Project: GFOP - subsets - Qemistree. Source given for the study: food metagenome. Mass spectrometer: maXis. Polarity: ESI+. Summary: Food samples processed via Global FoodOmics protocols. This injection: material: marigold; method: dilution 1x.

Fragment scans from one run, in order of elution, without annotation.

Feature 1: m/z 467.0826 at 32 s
++++, 50-100% at m/z 153.018.
++, 5-20% at m/z 120.081,166.085,154.021.
+, 0-5% at m/z 167.089,171.029,297.057,149.061,287.099,155.024,97.028,127.041,130.049,288.114,121.083.

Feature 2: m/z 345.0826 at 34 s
++++, 50-100% at m/z 153.019,120.080.
+++, 20-50% at m/z 166.086,167.036.
++, 5-20% at m/z 121.084,154.023,185.044,127.041,105.032,141.050,143.031,171.032,111.040.
+, 0-5% at m/z 125.024.

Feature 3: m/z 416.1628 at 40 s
++++, 50-100% at m/z 284.101,170.052,233.068,161.046,321.086.
++, 5-20% at m/z 237.028,191.038,177.044,219.018,303.074,203.072,212.063,177.007,182.036,285.105,224.065,201.006,219.054.

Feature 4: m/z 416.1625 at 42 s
++++, 50-100% at m/z 284.103,170.052,233.068,161.046.
+++, 20-50% at m/z 321.086,237.028.
++, 5-20% at m/z 203.072,303.075,219.018,152.042,285.101,182.033,177.043,191.039,322.091,224.065,201.043,212.060.

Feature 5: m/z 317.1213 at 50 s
++++, 50-100% at m/z 317.121,149.059.
+++, 20-50% at m/z 105.033.
++, 5-20% at m/z 237.028,219.018,150.067,201.006,207.052,255.038,97.030,177.006,98.974,127.037,159.031.

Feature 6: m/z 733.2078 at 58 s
++++, 50-100% at m/z 188.071.
+++, 20-50% at m/z 205.097.
++, 5-20% at m/z 189.074,146.060.
+, 0-5% at m/z 206.099,159.091,181.050,144.081,132.081.

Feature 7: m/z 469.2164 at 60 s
++++, 50-100% at m/z 188.070.
++, 5-20% at m/z 205.097,153.021,189.074,146.060,206.096.
+, 0-5% at m/z 159.094.

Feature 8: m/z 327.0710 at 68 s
++++, 50-100% at m/z 153.019.
++, 5-20% at m/z 127.040,171.030,154.021.
+, 0-5% at m/z 143.035,125.022,107.013,109.028,135.007,111.046,128.047,234.991,79.018,163.039.

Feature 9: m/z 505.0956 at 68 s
++++, 50-100% at m/z 153.019.
++, 5-20% at m/z 505.093,343.041,171.030,154.022,327.071.
+, 0-5% at m/z 127.038,344.042.

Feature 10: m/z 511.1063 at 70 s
++++, 50-100% at m/z 511.105.
+++, 20-50% at m/z 153.018.
++, 5-20% at m/z 237.027,389.041.
+, 0-5% at m/z 97.027.

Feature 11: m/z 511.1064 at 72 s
++++, 50-100% at m/z 511.106.
+++, 20-50% at m/z 153.019.
++, 5-20% at m/z 154.021,508.086,201.003.

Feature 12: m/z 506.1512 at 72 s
++++, 50-100% at m/z 153.019.
++, 5-20% at m/z 171.031,154.022.
+, 0-5% at m/z 127.038,85.028,327.069,343.040,365.021.

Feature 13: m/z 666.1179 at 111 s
++++, 50-100% at m/z 153.018,622.029.
+++, 20-50% at m/z 171.029,507.071.
++, 5-20% at m/z 467.083,297.061,154.021,623.031,352.054,585.093,504.065.
+, 0-5% at m/z 127.040,504.571,585.595,343.054,403.055,508.069,385.048.

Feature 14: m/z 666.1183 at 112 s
++++, 50-100% at m/z 622.029,153.019.
+++, 20-50% at m/z 171.028.
++, 5-20% at m/z 297.060,507.075,623.033,127.039,467.083,154.022,585.093.
+, 0-5% at m/z 508.079,499.105,621.948,352.052,97.031,624.041,155.024,279.045.

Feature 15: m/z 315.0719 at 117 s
++++, 50-100% at m/z 153.018,149.061.
++, 5-20% at m/z 291.039,105.034,150.061,181.047,154.021.
+, 0-5% at m/z 210.050.

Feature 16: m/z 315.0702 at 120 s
++++, 50-100% at m/z 153.019,181.051,149.059.
+++, 20-50% at m/z 291.038,259.012,105.033.
++, 5-20% at m/z 263.006,273.028,241.003,277.023,143.033,182.053,150.063,154.023,226.992,171.030,222.990,179.001.

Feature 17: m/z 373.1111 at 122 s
++++, 50-100% at m/z 329.121,373.109.
+++, 20-50% at m/z 287.108.
++, 5-20% at m/z 330.122,153.017,147.042.
+, 0-5% at m/z 311.107.

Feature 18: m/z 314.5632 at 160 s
++++, 50-100% at m/z 181.049,153.019,149.060.
+++, 20-50% at m/z 263.008,291.036.
++, 5-20% at m/z 244.996,105.034,153.056,277.023,140.045,164.989,273.030,201.009,237.028,226.988,98.977,143.033,198.994.

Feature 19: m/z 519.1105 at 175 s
++++, 50-100% at m/z 357.058,519.109.
+++, 20-50% at m/z 409.042,427.055,391.034.
++, 5-20% at m/z 358.063,367.061,183.030,317.063,373.023,335.076,289.069,179.035,359.058,261.071,123.046,185.047,375.070.

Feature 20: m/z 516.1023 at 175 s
++++, 50-100% at m/z 357.060,289.070,427.054,409.043,335.076,183.029.
+++, 20-50% at m/z 317.067,391.037,181.050,261.077,257.044,373.022.
++, 5-20% at m/z 290.073,179.035,123.044,225.041,318.069,185.042.

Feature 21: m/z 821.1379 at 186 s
++++, 50-100% at m/z 821.139.
+++, 20-50% at m/z 153.018.
++, 5-20% at m/z 203.053.
+, 0-5% at m/z 651.115,483.106,659.087,258.038,481.097,333.059,261.043,644.010,181.049,467.088.

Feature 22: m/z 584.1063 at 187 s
++++, 50-100% at m/z 305.011,333.006.
+++, 20-50% at m/z 422.053.
++, 5-20% at m/z 334.010,306.013,139.038,303.049,335.019,423.058,307.009.
+, 0-5% at m/z 153.019,192.996,153.052,376.046,359.023,140.045,303.020,277.016.

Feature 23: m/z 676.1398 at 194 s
++++, 50-100% at m/z 517.095.
+++, 20-50% at m/z 355.043,333.061,433.063.
++, 5-20% at m/z 518.101,514.086,425.038,514.587,334.064,354.035,551.071,407.027.
+, 0-5% at m/z 515.085,439.110,153.020,145.050,533.070,127.037.

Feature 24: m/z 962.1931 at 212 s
++++, 50-100% at m/z 319.045.
+++, 20-50% at m/z 481.098.
++, 5-20% at m/z 320.048,482.101.
+, 0-5% at m/z 321.050,483.102.

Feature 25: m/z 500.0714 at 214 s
++++, 50-100% at m/z 393.014,411.025,172.134,319.044,200.167.
+++, 20-50% at m/z 341.026,483.389,243.207,154.123,387.334,412.032.
++, 5-20% at m/z 394.019,313.252,320.053,271.242,484.392,374.993,182.154.

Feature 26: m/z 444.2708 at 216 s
++++, 50-100% at m/z 156.139.
+++, 20-50% at m/z 230.101,168.101,329.171,444.271.
++, 5-20% at m/z 212.092,269.221,384.253,100.075,346.198,227.213,328.189,171.148,402.262,155.155,385.251,157.141,150.093.

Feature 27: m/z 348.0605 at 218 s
++++, 50-100% at m/z 333.061,318.038.
++, 5-20% at m/z 98.975,237.027,319.042,334.063,219.018,116.987,177.006,158.995,161.015.
+, 0-5% at m/z 203.025,170.995,201.006,238.032,182.994,179.023,153.016.

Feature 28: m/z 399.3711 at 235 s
++++, 50-100% at m/z 156.138.
+++, 20-50% at m/z 227.212.
++, 5-20% at m/z 157.142,399.371,228.215.
+, 0-5% at m/z 112.112,170.158,100.083,244.241.

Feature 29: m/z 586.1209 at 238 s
++++, 50-100% at m/z 319.045.
++, 5-20% at m/z 320.048,268.084.
+, 0-5% at m/z 321.048,333.061,124.038,337.106,586.124,269.086,393.014,181.053,583.327,558.014,411.024,213.073,425.045,584.342,334.059.

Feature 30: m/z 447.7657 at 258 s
++++, 50-100% at m/z 303.051.
++, 5-20% at m/z 304.052.
+, 0-5% at m/z 133.088,305.055,302.955,356.123,240.111,298.137,425.229,153.021.

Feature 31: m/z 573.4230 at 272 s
++++, 50-100% at m/z 156.138.
+++, 20-50% at m/z 573.421,537.403.
++, 5-20% at m/z 441.382,269.223,538.405,364.260,157.141,519.390.
+, 0-5% at m/z 442.382,418.290,520.394,365.261,270.221,396.284,227.212,201.163,539.406.

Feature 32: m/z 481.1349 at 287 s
++++, 50-100% at m/z 343.307.
+++, 20-50% at m/z 319.048.
++, 5-20% at m/z 156.140,198.148,317.064,320.052,175.074,187.074,344.310,188.069,227.105,255.099,273.113,326.279,201.090,333.060,269.216,195.081.

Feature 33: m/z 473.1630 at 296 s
++++, 50-100% at m/z 473.163,429.173.
+++, 20-50% at m/z 385.183,387.166.
++, 5-20% at m/z 377.150,335.141,325.159,343.172,430.177,400.123,386.187,353.145,167.032,185.042,253.031,369.146,271.044,382.114.

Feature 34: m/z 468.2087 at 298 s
++++, 50-100% at m/z 156.138.
+++, 20-50% at m/z 227.214.
++, 5-20% at m/z 297.255.
+, 0-5% at m/z 157.142,399.367,155.155,451.402,371.338,381.361,228.213,452.389,127.039,303.051,382.366,142.123,199.181,112.113,423.000.

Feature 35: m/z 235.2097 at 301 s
++++, 50-100% at m/z 156.139.
+++, 20-50% at m/z 128.108,112.111.
++, 5-20% at m/z 99.080,84.082,129.143,199.181,227.215.

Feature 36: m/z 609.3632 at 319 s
++++, 50-100% at m/z 148.112.
++, 5-20% at m/z 149.115,333.059,319.037.
+, 0-5% at m/z 132.082,133.087,105.071.

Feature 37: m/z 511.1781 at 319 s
++++, 50-100% at m/z 511.179.
+++, 20-50% at m/z 467.191,331.062,509.237,465.239,423.198.
++, 5-20% at m/z 375.054,271.044,425.173,373.153,468.192,466.246,127.001,167.031,289.054,363.176,381.183,313.052.

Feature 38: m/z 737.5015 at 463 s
++++, 50-100% at m/z 737.501.
+, 0-5% at m/z 184.074,599.502.

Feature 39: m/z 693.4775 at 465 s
++++, 50-100% at m/z 693.477.
++, 5-20% at m/z 335.260.

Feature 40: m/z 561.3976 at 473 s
++++, 50-100% at m/z 561.398.

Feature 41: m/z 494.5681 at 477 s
++++, 50-100% at m/z 494.568.
+++, 20-50% at m/z 333.061.
++, 5-20% at m/z 318.039.

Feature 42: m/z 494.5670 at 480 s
++++, 50-100% at m/z 494.567.
+++, 20-50% at m/z 333.060.
++, 5-20% at m/z 318.038.
+, 0-5% at m/z 413.328,334.066,270.314,242.280.

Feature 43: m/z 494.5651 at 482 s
++++, 50-100% at m/z 494.567.
+++, 20-50% at m/z 333.061.
++, 5-20% at m/z 413.323.
+, 0-5% at m/z 318.036,414.324.

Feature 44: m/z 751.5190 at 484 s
++++, 50-100% at m/z 751.519.
+, 0-5% at m/z 493.388,148.997,165.094,494.393,133.088.

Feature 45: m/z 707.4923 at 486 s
++++, 50-100% at m/z 707.494.
+, 0-5% at m/z 133.084.

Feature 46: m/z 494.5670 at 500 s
++++, 50-100% at m/z 494.567.
++, 5-20% at m/z 333.060.
+, 0-5% at m/z 318.043,334.065,242.293,270.319.

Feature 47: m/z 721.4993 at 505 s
++++, 50-100% at m/z 721.508.
++, 5-20% at m/z 599.504.
+, 0-5% at m/z 597.484,600.508,149.000,576.516,549.497,595.467,575.497,598.488,596.475,121.100,95.086,109.104,599.416.

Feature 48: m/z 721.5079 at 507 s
++++, 50-100% at m/z 721.507.
+++, 20-50% at m/z 599.505.
++, 5-20% at m/z 600.499,149.001,597.490,575.506,595.473,549.487,107.085,263.239.
+, 0-5% at m/z 337.272,596.470,598.490.

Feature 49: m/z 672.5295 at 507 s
++++, 50-100% at m/z 133.084,575.506,177.113,459.282.
+++, 20-50% at m/z 89.061,573.488,175.097.
++, 5-20% at m/z 155.011.

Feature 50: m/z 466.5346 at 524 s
++++, 50-100% at m/z 466.535.
++, 5-20% at m/z 341.303,155.009.
+, 0-5% at m/z 183.041,342.312,98.984,127.014.

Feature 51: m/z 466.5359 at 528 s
++++, 50-100% at m/z 466.535.
+++, 20-50% at m/z 341.306.
++, 5-20% at m/z 183.041,155.012.
+, 0-5% at m/z 127.012,98.985,342.316.

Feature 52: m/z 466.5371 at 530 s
++++, 50-100% at m/z 466.536.
++, 5-20% at m/z 341.305,155.008,183.043.
+, 0-5% at m/z 342.308,242.284,98.985,127.016.

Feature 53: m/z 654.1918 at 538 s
++++, 50-100% at m/z 594.168,595.170.
+++, 20-50% at m/z 596.167,337.104.
++, 5-20% at m/z 597.170,494.151,520.135,496.147,529.393,522.142,654.187,495.156,521.136.
+, 0-5% at m/z 523.152.

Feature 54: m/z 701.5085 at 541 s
++++, 50-100% at m/z 575.505.
+++, 20-50% at m/z 576.503,573.490.
++, 5-20% at m/z 574.492,263.236,313.274,183.042,239.240,577.510,109.103,95.086,337.273.
+, 0-5% at m/z 81.070,261.225,572.401,161.135,335.249,603.534.

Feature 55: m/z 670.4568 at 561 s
++++, 50-100% at m/z 670.457.
+++, 20-50% at m/z 575.504.
++, 5-20% at m/z 667.398,576.508,573.488.

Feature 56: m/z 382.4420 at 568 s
++++, 50-100% at m/z 382.441.
+, 0-5% at m/z 158.191.

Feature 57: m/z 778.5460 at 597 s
++++, 50-100% at m/z 184.074.
+++, 20-50% at m/z 337.274,335.258.
++, 5-20% at m/z 615.499,261.222,778.539,597.486,336.262,185.077,338.278.
+, 0-5% at m/z 616.503,263.238,135.117,339.285,123.117,109.102,95.086,598.490.

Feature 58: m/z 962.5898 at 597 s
++++, 50-100% at m/z 962.590.
++, 5-20% at m/z 683.364,681.347.
+, 0-5% at m/z 684.363,799.532,682.347,337.273,959.570.

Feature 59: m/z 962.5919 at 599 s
++++, 50-100% at m/z 962.590.
++, 5-20% at m/z 683.363,681.354.
+, 0-5% at m/z 959.572,960.572,682.350,684.363,799.535,337.276,681.285,685.369.

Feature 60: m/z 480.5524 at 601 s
++++, 50-100% at m/z 480.552.
++, 5-20% at m/z 319.043.
+, 0-5% at m/z 317.068,320.051.

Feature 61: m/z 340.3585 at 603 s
++++, 50-100% at m/z 340.359.
++, 5-20% at m/z 338.341,88.077.

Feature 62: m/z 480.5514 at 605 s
++++, 50-100% at m/z 480.551.
++, 5-20% at m/z 319.045.

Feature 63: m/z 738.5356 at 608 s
++++, 50-100% at m/z 597.488.
+++, 20-50% at m/z 598.492,571.470.
++, 5-20% at m/z 599.495,135.116,337.274,549.491,121.100,735.482,148.996,306.277.
+, 0-5% at m/z 261.223,601.518,263.237,109.101,550.494,173.132,551.503.

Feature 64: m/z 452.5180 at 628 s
++++, 50-100% at m/z 452.519.

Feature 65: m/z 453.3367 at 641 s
++++, 50-100% at m/z 187.037.
++, 5-20% at m/z 453.338,188.039.
+, 0-5% at m/z 205.048.

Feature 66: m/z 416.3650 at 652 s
++++, 50-100% at m/z 151.075.
+++, 20-50% at m/z 150.068,416.365,191.107.
++, 5-20% at m/z 152.080,177.091.
+, 0-5% at m/z 163.075,122.072,192.111,123.080,135.080,205.123,149.097,164.082,161.096,138.067,107.050,187.111.

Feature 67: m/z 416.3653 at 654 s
++++, 50-100% at m/z 151.075.
+++, 20-50% at m/z 150.068,416.366,191.107.
++, 5-20% at m/z 152.080,177.091.
+, 0-5% at m/z 123.080,122.072,163.075,135.081,164.083,192.111,205.122,149.096,165.091,107.049,163.112,153.082.

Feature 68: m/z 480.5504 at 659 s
++++, 50-100% at m/z 480.551.
+, 0-5% at m/z 256.298,289.036,317.065,319.040.

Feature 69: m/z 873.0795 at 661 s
++++, 50-100% at m/z 873.077.
++, 5-20% at m/z 593.269,870.607,649.413,533.333,87.044.
+, 0-5% at m/z 475.293,707.442,591.371,871.078,534.328,849.590,765.494,823.565,533.254.

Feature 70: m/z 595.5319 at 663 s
++++, 50-100% at m/z 313.275,339.292.
+++, 20-50% at m/z 314.277,577.523.
++, 5-20% at m/z 578.520,265.249,239.238,95.085,340.298,374.339,315.277,81.071,109.100.
+, 0-5% at m/z 341.305,257.251,389.250,135.116,108.086.

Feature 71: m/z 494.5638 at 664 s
++++, 50-100% at m/z 494.563.
+, 0-5% at m/z 333.061,242.247,270.277,270.314,256.261,271.282,303.045,492.547,284.297,381.806,318.043.

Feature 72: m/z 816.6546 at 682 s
++++, 50-100% at m/z 636.595,654.604,280.262.
+++, 20-50% at m/z 637.596,655.606,262.255,298.274,618.585.
++, 5-20% at m/z 814.530,815.049,356.351,638.601,619.593,281.266,575.502,398.364,263.237.
+, 0-5% at m/z 299.277.

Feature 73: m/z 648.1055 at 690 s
++++, 50-100% at m/z 648.104.
++, 5-20% at m/z 337.108,632.090,467.302.
+, 0-5% at m/z 523.448,117.089,394.248,447.295,632.740,331.206,481.309,371.252,632.423,475.292.

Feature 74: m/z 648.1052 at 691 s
++++, 50-100% at m/z 648.103.
++, 5-20% at m/z 337.105,632.421.
+, 0-5% at m/z 632.090,157.126,523.439,409.266,475.282,563.375.
